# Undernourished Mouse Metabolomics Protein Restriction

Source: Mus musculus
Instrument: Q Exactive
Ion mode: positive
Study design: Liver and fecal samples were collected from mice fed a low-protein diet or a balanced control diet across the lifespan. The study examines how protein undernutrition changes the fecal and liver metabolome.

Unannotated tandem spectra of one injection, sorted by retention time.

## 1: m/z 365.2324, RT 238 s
intense, above 50% of base peak	365.2310
moderate, 15-50%	70.0650
faint, below 15%	72.0803,81.0697,93.0695,97.0648,109.1008,121.0650,123.0802,145.1007,147.1168,173.1635,202.8748,224.9157,269.1889,323.8815,324.9471,329.2085

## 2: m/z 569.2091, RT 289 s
intense, above 50% of base peak	569.2098
faint, below 15%	70.0652,242.8654,290.0130,490.9465,536.1797,551.1955
